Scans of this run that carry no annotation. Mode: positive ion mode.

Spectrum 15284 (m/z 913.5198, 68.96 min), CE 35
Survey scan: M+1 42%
426.250 (100.00)
868.006 (92.92)
833.389 (91.02)
441.291 (78.91)
498.575 (66.26)
869.302 (59.28)
802.486 (58.79)
472.181 (45.21)
818.631 (44.60)
726.785 (43.51)
858.394 (38.84)
708.163 (37.50)
522.865 (37.45)
701.686 (35.74)
850.661 (35.33)
668.016 (34.18)
769.461 (32.01)
766.419 (31.13)
599.397 (30.57)
770.111 (29.71)
337.947 (27.54)
406.828 (26.05)

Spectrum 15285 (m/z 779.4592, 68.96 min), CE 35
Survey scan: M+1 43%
423.447 (100.00)
581.361 (93.70)
763.695 (16.86)
713.441 (13.09)
599.485 (12.23)
746.592 (10.69)
734.326 (9.33)
743.249 (9.27)
551.434 (7.84)
760.347 (7.81)
516.993 (7.80)
735.294 (6.74)
680.842 (6.50)
631.568 (5.88)
604.660 (5.65)
690.626 (5.48)
592.494 (5.29)
639.246 (4.98)
431.314 (4.42)
595.203 (4.35)
742.480 (4.28)
485.219 (4.21)

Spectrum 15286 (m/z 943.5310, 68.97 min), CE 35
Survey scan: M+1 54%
905.013 (100.00)
927.321 (71.73)
883.434 (66.16)
900.687 (61.23)
814.051 (53.86)
810.667 (49.66)
798.118 (39.26)
825.475 (38.38)
732.444 (34.67)
931.593 (32.54)
808.263 (32.40)
797.260 (30.74)
502.353 (27.27)
599.343 (26.32)
617.446 (25.49)
913.882 (25.37)
632.158 (22.41)
925.971 (22.02)
471.351 (21.36)
432.410 (21.31)
605.346 (18.76)
757.413 (17.46)

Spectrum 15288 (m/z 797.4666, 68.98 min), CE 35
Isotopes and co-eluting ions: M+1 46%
599.297 (100.00)
441.322 (48.68)
423.505 (34.84)
581.419 (19.09)
617.218 (15.78)
405.419 (5.03)
422.890 (3.31)
365.268 (2.76)
458.702 (1.81)
351.250 (1.75)
616.238 (1.64)
383.328 (1.54)

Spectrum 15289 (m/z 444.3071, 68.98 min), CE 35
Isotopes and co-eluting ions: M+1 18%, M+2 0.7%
426.265 (100.00)
327.245 (62.01)
398.346 (29.66)
408.232 (1.93)
313.232 (1.93)
380.463 (1.29)
278.801 (1.29)
286.325 (1.28)

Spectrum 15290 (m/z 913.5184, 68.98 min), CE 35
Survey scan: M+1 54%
880.197 (100.00)
802.255 (96.44)
498.334 (75.05)
769.164 (60.21)
869.484 (50.68)
783.777 (46.73)
429.967 (45.53)
877.479 (43.09)
471.423 (40.94)
895.183 (39.48)
426.240 (35.74)
594.277 (35.74)
840.112 (35.52)
407.249 (32.10)
883.714 (31.74)
653.245 (28.81)
669.494 (27.56)
683.491 (27.08)
757.420 (26.98)
868.518 (25.22)
739.082 (24.23)
665.298 (23.77)

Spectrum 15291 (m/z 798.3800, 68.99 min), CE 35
599.368 (100.00)
441.320 (53.52)
423.347 (41.87)
581.475 (18.53)
617.172 (14.56)
405.390 (6.99)
616.545 (4.54)
365.325 (3.14)
635.011 (1.81)
383.376 (1.72)
351.214 (1.64)
580.852 (1.61)
411.311 (1.23)
458.552 (1.02)

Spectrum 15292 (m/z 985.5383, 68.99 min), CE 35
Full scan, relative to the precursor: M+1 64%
847.130 (100.00)
803.267 (79.98)
967.604 (53.47)
709.956 (47.90)
495.182 (44.36)
966.795 (43.36)
942.564 (43.21)
815.584 (32.45)
750.076 (26.32)
451.291 (25.42)
954.283 (22.31)
504.250 (21.40)
706.269 (19.74)
935.334 (18.10)
925.103 (16.78)
961.726 (16.32)
963.257 (16.27)
740.536 (14.99)
927.154 (10.73)
804.689 (7.07)

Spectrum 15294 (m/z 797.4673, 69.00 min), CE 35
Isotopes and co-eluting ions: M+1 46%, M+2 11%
599.293 (100.00)
441.325 (45.65)
423.415 (40.65)
581.407 (15.11)
617.096 (15.11)
405.375 (5.67)
634.957 (2.19)
616.220 (1.57)
600.331 (1.43)
320.803 (1.43)
459.198 (1.41)
442.345 (1.33)
365.371 (1.26)

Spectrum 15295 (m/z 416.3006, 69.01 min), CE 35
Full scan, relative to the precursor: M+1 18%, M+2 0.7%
398.303 (100.00)
380.298 (61.67)
362.311 (5.92)
304.161 (3.88)
284.235 (2.11)
272.187 (1.64)
274.061 (1.53)

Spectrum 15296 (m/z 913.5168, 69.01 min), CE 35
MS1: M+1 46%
736.320 (100.00)
796.125 (54.10)
480.073 (42.33)
511.392 (36.08)
801.299 (31.27)
728.376 (29.00)
802.565 (27.51)
394.324 (26.12)
867.479 (23.28)
426.059 (22.89)
869.341 (21.74)
699.909 (19.78)
709.049 (17.96)
777.656 (15.65)
664.516 (13.45)
740.785 (11.60)
739.256 (8.89)
714.228 (7.42)

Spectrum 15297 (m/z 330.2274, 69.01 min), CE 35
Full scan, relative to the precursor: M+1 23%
312.260 (100.00)
211.092 (6.25)
119.911 (2.49)
284.298 (1.75)
286.296 (1.72)
294.146 (1.34)
264.121 (1.14)

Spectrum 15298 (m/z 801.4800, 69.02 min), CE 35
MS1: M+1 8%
783.340 (100.00)
602.537 (98.44)
601.641 (88.48)
670.155 (84.18)
444.155 (81.30)
442.287 (58.45)
603.459 (50.34)
584.548 (49.51)
774.625 (48.78)
618.162 (44.51)
425.432 (41.58)
600.149 (37.45)
441.480 (36.25)
443.047 (36.01)
583.245 (34.64)
445.761 (32.98)
756.382 (32.50)
744.671 (31.64)
523.460 (28.22)
426.407 (27.03)
619.141 (24.90)
438.459 (21.72)

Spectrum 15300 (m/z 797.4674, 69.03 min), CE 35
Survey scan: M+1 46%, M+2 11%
599.300 (100.00)
441.303 (57.23)
423.345 (38.04)
617.066 (20.50)
581.425 (16.93)
405.343 (5.62)
635.047 (3.22)
600.336 (2.92)
365.335 (2.51)
245.185 (1.75)
383.380 (1.66)
424.377 (1.33)
442.204 (1.29)
231.223 (1.14)
411.652 (1.01)

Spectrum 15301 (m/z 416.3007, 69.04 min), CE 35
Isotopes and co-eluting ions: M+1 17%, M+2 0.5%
398.283 (100.00)
380.307 (56.05)
362.301 (5.57)
304.250 (2.92)
284.228 (2.52)
286.336 (1.68)
274.245 (1.43)
272.158 (1.05)

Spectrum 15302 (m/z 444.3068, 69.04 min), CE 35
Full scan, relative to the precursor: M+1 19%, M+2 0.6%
426.280 (100.00)
327.285 (58.30)
427.277 (31.23)
301.293 (22.07)
398.240 (21.95)
328.310 (13.20)
399.338 (10.63)
302.375 (6.16)
286.270 (1.25)
408.151 (1.07)

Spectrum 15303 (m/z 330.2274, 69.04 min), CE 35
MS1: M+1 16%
312.366 (100.00)
211.141 (9.25)
119.938 (1.93)
294.222 (1.77)
284.234 (1.29)
193.176 (1.05)

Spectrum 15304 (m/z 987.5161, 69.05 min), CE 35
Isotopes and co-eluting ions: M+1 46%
824.483 (100.00)
927.849 (81.40)
905.429 (61.96)
799.577 (57.28)
510.249 (56.49)
744.401 (50.63)
871.435 (41.67)
725.538 (40.65)
970.427 (37.60)
841.836 (36.67)
715.656 (34.86)
951.777 (33.11)
525.521 (32.13)
960.913 (29.13)
729.969 (23.62)
930.951 (23.13)
463.372 (21.45)
610.048 (21.19)
959.892 (20.54)
807.602 (16.43)
507.307 (14.72)
549.954 (11.72)

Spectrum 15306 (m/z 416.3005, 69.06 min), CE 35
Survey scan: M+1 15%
398.282 (100.00)
380.384 (47.80)
362.333 (5.29)
304.286 (2.58)
284.125 (1.96)
272.146 (1.68)
274.145 (1.32)
286.236 (1.04)

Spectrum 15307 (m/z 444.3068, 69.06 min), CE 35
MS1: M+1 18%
426.253 (100.00)
327.258 (59.03)
427.282 (30.64)
398.295 (26.10)
301.302 (22.41)
328.270 (15.75)
399.300 (9.05)
408.196 (1.35)
286.234 (1.07)

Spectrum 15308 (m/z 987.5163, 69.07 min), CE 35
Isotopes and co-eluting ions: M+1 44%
940.568 (100.00)
919.990 (82.71)
856.159 (82.62)
969.387 (58.98)
965.105 (52.73)
943.271 (49.66)
323.727 (45.63)
808.606 (41.06)
978.274 (39.94)
959.912 (39.55)
641.235 (39.18)
799.407 (36.08)
840.296 (35.55)
869.430 (30.32)
467.288 (28.47)
749.672 (26.86)
809.680 (26.61)
557.295 (26.27)
707.738 (22.30)
690.555 (22.17)
950.664 (20.41)
678.133 (19.15)

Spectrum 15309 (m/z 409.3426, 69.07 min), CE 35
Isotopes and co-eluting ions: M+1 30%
391.311 (100.00)
128.975 (65.53)
373.430 (52.73)
346.346 (29.52)
392.354 (23.49)
147.107 (11.78)
307.341 (6.51)
363.739 (5.75)
130.057 (4.40)
280.262 (3.13)
366.011 (3.01)
293.222 (2.94)
394.227 (2.01)
166.202 (1.48)
400.157 (1.42)
165.108 (1.38)
126.926 (1.11)
400.854 (1.09)
147.833 (1.04)
294.827 (1.03)

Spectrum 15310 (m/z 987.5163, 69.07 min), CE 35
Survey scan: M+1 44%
843.137 (100.00)
957.091 (78.32)
928.759 (54.74)
789.481 (52.05)
659.952 (44.43)
969.779 (41.16)
745.446 (35.30)
706.155 (35.23)
889.717 (33.57)
953.280 (31.35)
583.325 (30.62)
520.936 (27.47)
761.757 (25.63)
935.438 (24.65)
435.765 (18.98)
871.524 (15.64)
931.497 (11.60)
562.297 (11.46)
376.130 (11.19)
508.371 (10.66)
721.655 (9.01)
970.575 (8.14)

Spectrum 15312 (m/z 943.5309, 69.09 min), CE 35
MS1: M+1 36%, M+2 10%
728.606 (100.00)
864.261 (92.24)
925.553 (85.99)
859.143 (76.22)
908.064 (75.05)
799.292 (63.48)
848.475 (59.18)
810.216 (51.22)
883.708 (51.22)
901.872 (50.29)
924.521 (49.73)
605.331 (48.00)
910.815 (46.75)
758.479 (45.43)
713.537 (45.41)
332.697 (45.34)
702.686 (44.51)
790.297 (38.31)
825.449 (37.99)
788.143 (37.94)
613.385 (36.57)
649.392 (36.40)

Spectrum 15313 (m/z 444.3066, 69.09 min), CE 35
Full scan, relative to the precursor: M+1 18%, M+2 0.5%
426.285 (100.00)
327.312 (60.30)
427.315 (23.68)
398.307 (23.01)
301.303 (22.02)
328.293 (12.61)
399.277 (7.37)
408.236 (1.48)
286.297 (1.23)
255.199 (1.05)

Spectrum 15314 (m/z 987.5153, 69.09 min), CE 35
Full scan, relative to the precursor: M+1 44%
960.618 (100.00)
626.427 (57.62)
968.740 (46.90)
932.463 (46.83)
972.798 (29.76)
918.722 (22.95)
743.321 (21.57)
596.755 (21.53)
945.682 (21.40)
946.531 (20.96)
880.468 (20.29)
890.315 (19.15)
788.948 (17.88)
590.400 (17.26)
548.264 (17.22)
655.445 (16.94)
731.344 (16.72)
434.929 (15.38)
798.932 (13.99)
866.579 (12.72)
405.240 (11.69)
349.956 (11.39)

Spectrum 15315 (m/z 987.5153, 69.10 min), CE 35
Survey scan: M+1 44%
947.919 (100.00)
970.140 (94.43)
838.328 (93.60)
966.239 (64.75)
865.839 (63.82)
783.316 (62.55)
765.931 (61.77)
898.772 (60.06)
971.638 (58.89)
626.245 (55.81)
644.620 (55.27)
921.742 (54.59)
956.181 (50.34)
931.745 (46.68)
691.420 (46.53)
753.936 (43.80)
632.418 (43.53)
780.993 (43.12)
941.981 (43.07)
881.266 (37.04)
881.924 (33.57)
954.750 (33.40)

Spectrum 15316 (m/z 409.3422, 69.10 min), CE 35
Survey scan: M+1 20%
391.334 (100.00)
129.015 (83.11)
373.374 (46.51)
346.351 (45.63)
392.420 (38.77)
147.018 (19.46)
130.084 (6.49)
402.951 (3.81)
363.322 (3.18)
319.247 (3.17)
361.208 (2.56)
349.382 (2.34)
362.123 (2.00)
364.342 (1.86)
229.181 (1.72)
213.103 (1.46)
368.446 (1.45)
347.244 (1.40)
179.058 (1.37)
161.075 (1.33)
320.002 (1.19)
284.249 (1.15)

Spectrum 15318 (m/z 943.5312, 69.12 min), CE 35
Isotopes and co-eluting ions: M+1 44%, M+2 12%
931.453 (100.00)
904.528 (95.36)
599.265 (92.53)
797.476 (92.33)
869.834 (77.64)
687.007 (72.80)
605.158 (51.42)
767.437 (49.32)
500.367 (44.58)
928.728 (43.65)
752.909 (41.53)
899.595 (36.55)
587.345 (36.18)
423.446 (35.23)
683.388 (32.59)
634.904 (29.27)
709.373 (26.00)
731.547 (24.11)
925.304 (22.63)
581.071 (21.77)
602.938 (21.48)
823.445 (17.77)

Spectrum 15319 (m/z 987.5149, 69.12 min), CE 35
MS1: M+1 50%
933.298 (100.00)
973.415 (74.17)
813.976 (71.48)
898.485 (69.38)
726.141 (44.92)
845.795 (43.70)
758.870 (40.26)
715.800 (36.35)
794.901 (35.11)
704.822 (34.47)
807.978 (34.30)
965.995 (31.96)
647.021 (29.03)
593.335 (27.34)
815.397 (25.85)
611.224 (24.17)
550.067 (16.55)
897.438 (14.60)
637.580 (14.45)
969.757 (12.88)
900.518 (10.26)
367.742 (9.35)

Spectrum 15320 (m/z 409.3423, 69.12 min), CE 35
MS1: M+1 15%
391.299 (100.00)
129.050 (51.22)
373.383 (34.16)
346.390 (24.38)
392.379 (22.35)
130.022 (10.53)
147.099 (9.76)
400.086 (8.75)
245.199 (6.29)
263.103 (4.27)
174.937 (2.87)
294.137 (2.61)
367.811 (2.60)
319.050 (2.55)
318.126 (2.10)
317.271 (1.76)
347.360 (1.71)
127.013 (1.45)
338.078 (1.39)
180.204 (1.32)
403.332 (1.29)
326.112 (1.24)

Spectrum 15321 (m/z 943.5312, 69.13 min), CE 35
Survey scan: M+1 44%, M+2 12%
930.817 (100.00)
837.233 (83.30)
912.878 (73.34)
888.449 (68.75)
869.720 (60.99)
724.823 (56.79)
828.513 (55.32)
924.057 (53.86)
879.141 (49.49)
693.268 (42.07)
814.247 (41.72)
826.354 (35.11)
715.261 (32.10)
887.472 (31.74)
682.827 (30.20)
813.131 (29.61)
803.989 (29.39)
799.434 (29.27)
528.404 (29.00)
755.121 (27.86)
519.151 (27.29)
897.331 (25.76)

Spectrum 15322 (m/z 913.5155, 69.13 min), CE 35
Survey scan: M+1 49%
793.654 (100.00)
456.440 (70.90)
871.668 (70.61)
722.396 (64.40)
897.334 (52.20)
861.751 (45.46)
414.187 (43.43)
739.766 (42.70)
698.100 (40.58)
769.363 (40.36)
341.933 (34.45)
736.541 (33.72)
853.497 (33.52)
611.598 (27.20)
858.225 (22.27)
865.620 (21.23)
314.325 (20.80)
898.724 (20.41)
841.065 (19.91)
851.737 (18.29)
640.163 (18.25)
802.697 (18.21)

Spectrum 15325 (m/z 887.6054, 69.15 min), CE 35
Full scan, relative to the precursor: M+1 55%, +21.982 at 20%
830.499 (100.00)
851.313 (94.04)
823.867 (48.17)
839.871 (33.30)
757.947 (29.74)
869.619 (26.29)
710.652 (24.80)
589.552 (24.22)
682.671 (22.90)
864.837 (22.56)
844.435 (21.35)
793.195 (20.40)
854.473 (19.90)
794.733 (19.01)
858.021 (18.88)
681.291 (18.03)
843.637 (18.01)
873.442 (17.69)
738.086 (17.57)
741.326 (17.26)
860.218 (17.18)
771.604 (16.55)

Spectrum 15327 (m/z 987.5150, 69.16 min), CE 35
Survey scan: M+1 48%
921.653 (100.00)
972.938 (73.49)
763.976 (64.45)
900.822 (50.29)
483.395 (42.77)
543.337 (42.38)
971.663 (41.19)
824.472 (40.36)
539.117 (40.28)
710.577 (36.65)
878.404 (28.20)
492.463 (20.20)
946.802 (20.10)
783.493 (19.36)
742.325 (16.96)
883.427 (14.51)
919.240 (14.49)

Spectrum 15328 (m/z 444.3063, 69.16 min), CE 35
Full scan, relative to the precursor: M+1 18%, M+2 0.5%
427.306 (100.00)
428.356 (66.75)
328.278 (59.67)
399.326 (26.22)
302.288 (25.71)
329.295 (23.69)
327.213 (19.69)
400.344 (16.15)
303.309 (10.62)
301.197 (8.23)
398.427 (4.90)
382.464 (1.21)
287.073 (1.08)

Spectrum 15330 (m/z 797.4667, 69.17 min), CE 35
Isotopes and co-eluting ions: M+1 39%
601.431 (100.00)
600.302 (63.92)
424.400 (55.37)
443.359 (37.38)
599.434 (26.42)
442.313 (26.20)
423.520 (24.11)
425.417 (23.61)
619.034 (21.02)
583.577 (15.64)
441.315 (11.71)
582.782 (10.63)
618.094 (10.61)
581.360 (8.07)
406.789 (7.87)
788.237 (7.60)
582.043 (5.12)
313.327 (5.04)
509.080 (4.77)
780.818 (4.32)
782.600 (4.28)
745.259 (3.94)

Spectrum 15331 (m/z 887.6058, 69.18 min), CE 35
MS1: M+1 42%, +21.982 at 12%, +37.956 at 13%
870.174 (100.00)
837.614 (39.84)
852.815 (37.50)
830.545 (35.60)
821.792 (35.40)
693.909 (33.62)
869.069 (33.47)
515.467 (27.03)
833.719 (25.83)
845.552 (24.82)
841.715 (24.65)
713.210 (24.51)
839.255 (22.33)
851.461 (21.66)
635.297 (19.30)
644.398 (18.87)
770.298 (17.50)
429.871 (16.92)
768.445 (16.58)
815.747 (16.58)
789.526 (16.43)
794.422 (15.12)

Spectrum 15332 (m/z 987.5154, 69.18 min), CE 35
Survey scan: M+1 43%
957.034 (100.00)
971.404 (62.40)
909.946 (56.98)
801.380 (51.46)
840.251 (41.28)
970.439 (39.50)
844.957 (37.82)
608.313 (35.42)
654.397 (33.96)
929.031 (28.64)
957.899 (28.49)
947.387 (28.44)
959.827 (27.81)
952.841 (24.48)
424.341 (24.24)
839.013 (24.16)
810.075 (23.71)
888.460 (23.50)
876.153 (23.36)
431.337 (22.67)
776.434 (22.27)
476.448 (20.56)

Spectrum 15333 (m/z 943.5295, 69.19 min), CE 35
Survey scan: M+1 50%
828.513 (100.00)
891.768 (86.23)
927.937 (76.51)
899.518 (74.37)
585.510 (72.90)
354.156 (69.73)
806.991 (46.34)
752.360 (42.31)
926.826 (40.77)
846.115 (39.94)
923.944 (38.48)
783.790 (38.35)
886.987 (34.86)
888.663 (34.25)
710.113 (32.52)
778.712 (32.45)
796.106 (31.47)
685.466 (31.20)
486.169 (28.88)
859.540 (28.49)
739.584 (27.88)
918.118 (27.32)

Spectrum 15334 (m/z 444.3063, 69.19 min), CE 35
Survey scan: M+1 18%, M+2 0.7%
427.267 (100.00)
328.285 (45.31)
428.278 (23.40)
399.296 (21.92)
302.281 (17.50)
327.313 (16.00)
329.321 (9.63)
301.272 (6.82)
400.289 (5.21)
303.346 (3.49)
409.185 (1.55)

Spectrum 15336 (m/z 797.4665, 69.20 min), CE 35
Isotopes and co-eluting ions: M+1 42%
601.432 (100.00)
425.368 (67.14)
443.311 (56.05)
599.489 (51.71)
424.399 (39.53)
619.086 (37.26)
441.416 (31.18)
442.261 (31.15)
600.321 (28.64)
583.428 (23.33)
423.338 (15.88)
370.451 (13.62)
406.084 (12.73)
634.511 (12.40)
781.429 (10.88)
625.254 (10.22)
618.004 (9.53)
754.571 (9.44)
407.209 (9.28)
709.231 (7.56)
461.330 (7.30)
564.837 (6.98)

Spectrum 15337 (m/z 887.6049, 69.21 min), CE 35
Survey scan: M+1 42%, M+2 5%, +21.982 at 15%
852.234 (100.00)
830.924 (58.59)
877.309 (56.40)
838.295 (29.05)
775.714 (27.83)
834.589 (27.59)
796.396 (24.69)
869.528 (22.94)
824.771 (21.69)
866.500 (21.55)
774.762 (18.85)
798.685 (18.58)
751.926 (17.91)
569.623 (17.37)
498.320 (16.36)
861.733 (16.26)
394.311 (15.92)
773.843 (15.73)
795.406 (14.98)
860.806 (14.60)
741.177 (13.82)
644.382 (12.45)

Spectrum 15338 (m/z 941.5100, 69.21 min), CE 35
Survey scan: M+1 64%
824.381 (100.00)
798.175 (49.54)
681.508 (46.56)
707.319 (33.06)
923.517 (26.78)
498.145 (22.61)
780.351 (22.38)
409.347 (21.36)
897.504 (20.48)
835.460 (18.77)
353.196 (15.36)
823.228 (15.26)
410.343 (14.83)
545.318 (14.11)
668.381 (12.98)
843.196 (12.78)
496.817 (12.67)
854.587 (12.66)
879.515 (12.21)
667.370 (11.81)
710.484 (11.69)
809.221 (10.77)

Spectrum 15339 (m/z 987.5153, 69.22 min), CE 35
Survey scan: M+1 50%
915.476 (100.00)
951.452 (77.83)
726.008 (72.36)
842.293 (69.09)
852.235 (64.99)
824.668 (64.26)
943.521 (47.53)
900.434 (44.97)
859.712 (42.80)
813.281 (42.19)
695.017 (41.97)
677.635 (39.67)
905.476 (37.30)
950.833 (35.52)
969.598 (34.86)
574.088 (34.42)
588.809 (33.18)
765.904 (32.47)
929.731 (32.06)
591.302 (30.88)
621.413 (28.71)
704.941 (25.10)

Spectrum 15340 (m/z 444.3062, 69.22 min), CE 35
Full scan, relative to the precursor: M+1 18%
427.283 (100.00)
428.304 (52.93)
328.211 (44.46)
399.181 (23.63)
329.232 (20.06)
302.241 (17.76)
327.279 (14.47)
400.308 (13.29)
301.309 (7.91)
410.235 (1.09)

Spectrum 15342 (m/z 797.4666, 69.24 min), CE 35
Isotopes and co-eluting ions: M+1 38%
601.407 (100.00)
600.301 (30.49)
425.470 (29.96)
442.315 (26.00)
443.237 (24.17)
599.263 (20.02)
424.496 (19.56)
423.655 (19.20)
618.715 (19.19)
583.172 (18.25)
441.246 (13.04)
788.944 (11.24)
789.975 (9.36)
762.928 (8.64)
742.983 (8.28)
581.525 (8.07)
668.541 (6.26)
750.265 (5.89)
636.987 (5.61)
672.890 (4.82)
313.203 (4.46)
781.407 (4.38)

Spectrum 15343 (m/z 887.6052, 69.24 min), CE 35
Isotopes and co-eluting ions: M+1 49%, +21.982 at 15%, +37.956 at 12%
870.181 (100.00)
852.415 (90.09)
861.488 (74.12)
717.018 (70.80)
805.736 (58.15)
812.886 (56.88)
775.754 (54.20)
824.858 (47.34)
880.164 (46.83)
793.910 (44.58)
772.125 (42.24)
572.379 (41.82)
345.268 (38.67)
847.579 (35.47)
835.664 (33.13)
678.493 (32.69)
798.000 (31.86)
874.920 (31.84)
817.920 (31.40)
558.513 (29.98)
740.749 (26.27)
853.125 (21.08)

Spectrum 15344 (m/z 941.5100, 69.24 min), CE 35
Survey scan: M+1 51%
824.377 (100.00)
923.451 (57.32)
798.395 (48.14)
498.262 (40.16)
707.343 (23.96)
355.246 (16.66)
780.482 (15.99)
681.407 (14.70)
823.462 (14.54)
928.910 (12.87)
736.676 (11.19)
854.822 (10.63)
779.352 (10.14)
910.697 (10.00)
655.685 (9.64)
454.165 (9.55)
765.654 (9.47)
735.461 (9.38)
852.050 (9.29)
761.957 (9.26)
772.397 (8.37)
829.011 (8.23)

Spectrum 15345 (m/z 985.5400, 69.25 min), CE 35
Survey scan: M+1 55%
967.310 (100.00)
776.680 (77.64)
928.839 (57.62)
938.520 (54.39)
959.863 (35.91)
868.581 (28.52)
278.002 (18.30)
854.867 (15.22)
968.166 (12.70)
871.801 (12.59)
522.624 (11.38)
924.139 (9.08)
850.792 (9.06)
490.559 (7.54)

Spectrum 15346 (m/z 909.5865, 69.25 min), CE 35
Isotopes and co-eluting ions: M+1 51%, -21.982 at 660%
466.347 (100.00)
792.417 (90.48)
766.558 (35.91)
899.988 (31.98)
817.212 (30.32)
695.638 (29.35)
748.484 (28.42)
772.981 (26.73)
873.661 (25.81)
845.157 (24.39)
786.872 (21.39)
851.429 (20.40)
737.921 (20.07)
702.180 (19.69)
757.412 (18.80)
793.990 (17.94)
675.726 (17.43)
892.155 (15.98)
799.410 (14.89)
794.948 (13.42)
573.914 (13.20)
752.963 (13.01)

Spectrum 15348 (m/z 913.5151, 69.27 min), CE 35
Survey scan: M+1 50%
868.605 (100.00)
382.369 (80.71)
870.035 (69.38)
523.347 (57.62)
899.554 (57.47)
554.478 (48.24)
735.236 (41.06)
809.354 (38.53)
742.618 (34.77)
271.172 (34.25)
838.895 (32.28)
741.499 (29.37)
579.096 (25.34)
493.319 (22.60)
636.503 (19.47)
896.602 (18.14)

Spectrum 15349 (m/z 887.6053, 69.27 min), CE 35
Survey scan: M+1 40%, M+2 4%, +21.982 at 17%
623.134 (100.00)
848.799 (58.15)
528.442 (31.86)
844.272 (23.17)
325.223 (22.86)
576.448 (19.79)
436.418 (18.69)
870.821 (14.70)
650.176 (12.65)
571.265 (12.63)
843.352 (10.64)
787.854 (9.10)
439.262 (8.61)
397.065 (7.31)

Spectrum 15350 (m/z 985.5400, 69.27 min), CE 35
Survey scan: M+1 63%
948.891 (100.00)
841.453 (87.30)
975.659 (71.39)
853.422 (51.07)
967.483 (50.00)
751.267 (48.27)
708.192 (46.80)
797.126 (46.70)
736.039 (41.24)
886.626 (35.33)
941.353 (33.86)
970.104 (32.84)
484.080 (32.67)
892.993 (31.86)
724.465 (30.00)
785.431 (29.49)
698.413 (28.86)
898.964 (27.03)
851.239 (26.39)
441.408 (24.23)
836.505 (23.67)
900.167 (23.58)

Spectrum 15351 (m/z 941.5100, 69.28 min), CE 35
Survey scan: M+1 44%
824.295 (100.00)
798.354 (62.16)
923.568 (28.49)
498.309 (23.14)
897.475 (19.13)
806.251 (14.97)
707.342 (12.83)
681.184 (10.68)
667.034 (9.13)
780.631 (9.12)
712.290 (8.61)
355.342 (7.76)
801.597 (7.61)
853.035 (7.22)
872.801 (7.16)
754.331 (6.85)
809.090 (6.81)
779.819 (6.05)
711.226 (5.96)
696.648 (5.90)
663.684 (5.68)
409.445 (4.92)

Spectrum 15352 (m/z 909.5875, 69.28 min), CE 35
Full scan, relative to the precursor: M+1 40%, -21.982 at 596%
888.168 (100.00)
891.536 (85.45)
843.669 (58.74)
792.501 (40.23)
466.317 (38.89)
873.147 (32.62)
680.507 (29.61)
748.513 (24.80)
765.833 (24.65)
573.949 (22.16)
520.951 (22.12)
851.737 (19.64)
688.474 (15.82)
884.384 (15.28)
863.973 (13.89)
584.469 (13.34)
795.402 (12.66)
821.402 (12.39)
717.520 (11.35)
875.976 (10.82)
790.122 (10.44)
882.036 (9.44)

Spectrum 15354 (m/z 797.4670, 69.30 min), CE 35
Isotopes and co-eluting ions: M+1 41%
599.295 (100.00)
441.366 (48.22)
423.401 (42.11)
581.386 (18.53)
617.180 (14.50)
405.370 (4.50)
459.063 (3.00)
784.553 (2.44)
365.353 (2.38)
351.326 (2.31)
558.622 (1.62)
320.679 (1.34)
779.131 (1.32)
635.367 (1.30)
480.016 (1.27)
353.135 (1.24)
339.075 (1.21)
327.390 (1.18)
383.188 (1.01)

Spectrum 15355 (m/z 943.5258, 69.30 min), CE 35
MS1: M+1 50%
827.638 (100.00)
926.016 (94.87)
904.140 (87.35)
620.423 (70.70)
926.667 (70.61)
684.603 (69.43)
878.365 (66.75)
862.548 (63.96)
600.802 (63.67)
710.617 (58.01)
826.421 (55.66)
756.379 (50.68)
525.559 (46.75)
855.500 (43.33)
499.406 (42.21)
923.144 (41.87)
801.247 (41.11)
922.225 (41.02)
786.068 (35.77)
814.765 (34.96)
927.563 (34.25)
732.254 (33.06)

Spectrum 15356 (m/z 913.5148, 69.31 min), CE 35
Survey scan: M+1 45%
896.371 (100.00)
767.924 (53.52)
858.243 (40.04)
868.824 (36.35)
878.262 (28.93)
277.237 (26.44)
711.629 (25.90)
426.289 (24.08)
462.432 (23.61)
598.455 (22.92)
612.476 (22.40)
899.213 (22.27)
905.121 (22.24)
881.386 (22.23)
501.288 (21.88)
708.431 (20.68)
316.230 (19.93)
494.315 (19.62)
666.321 (16.98)
716.724 (15.16)
839.587 (14.90)
668.523 (14.27)

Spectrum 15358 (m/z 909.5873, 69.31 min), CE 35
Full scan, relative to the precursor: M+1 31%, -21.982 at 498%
792.431 (100.00)
863.231 (59.42)
766.534 (47.31)
780.125 (35.99)
537.245 (35.69)
680.985 (32.67)
623.619 (31.13)
649.525 (28.54)
873.621 (24.99)
818.724 (22.92)
832.800 (19.81)
803.166 (18.95)
729.059 (18.75)
671.953 (17.97)
860.679 (17.80)
637.778 (17.36)
821.664 (16.16)
744.386 (16.10)
544.381 (15.81)
778.997 (13.11)
431.448 (12.76)
455.683 (12.48)

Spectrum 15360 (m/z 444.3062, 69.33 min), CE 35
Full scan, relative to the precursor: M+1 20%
426.272 (100.00)
327.237 (61.23)
398.322 (28.69)
380.380 (1.75)
408.343 (1.68)
255.295 (1.54)

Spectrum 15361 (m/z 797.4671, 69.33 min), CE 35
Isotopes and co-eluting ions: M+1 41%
599.286 (100.00)
441.374 (62.01)
423.425 (38.72)
581.336 (25.39)
616.994 (21.42)
383.462 (2.81)
351.298 (2.50)
339.096 (2.50)
405.003 (2.14)
365.378 (2.11)
778.912 (1.97)
411.420 (1.74)
243.275 (1.61)
764.803 (1.50)
458.844 (1.38)
672.073 (1.09)
635.168 (1.02)
728.081 (1.02)
315.097 (1.01)

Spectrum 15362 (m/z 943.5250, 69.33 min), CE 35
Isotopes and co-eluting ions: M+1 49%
897.213 (100.00)
826.185 (37.23)
926.459 (34.20)
842.198 (30.10)
925.648 (28.78)
588.277 (27.03)
809.717 (25.66)
923.108 (24.07)
442.477 (22.12)
900.421 (17.77)
759.319 (17.36)
769.817 (16.35)
801.609 (15.61)
901.630 (13.09)
738.726 (12.84)
618.412 (11.87)
800.367 (10.98)
587.504 (10.61)
308.774 (10.57)
710.667 (10.04)
683.500 (9.14)
897.846 (8.03)

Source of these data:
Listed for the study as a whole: food metagenome, blank sample
Acquired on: LTQ-FT (Thermo Fisher Scientific)
Run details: organism: food metagenome; food: Natto
Dataset: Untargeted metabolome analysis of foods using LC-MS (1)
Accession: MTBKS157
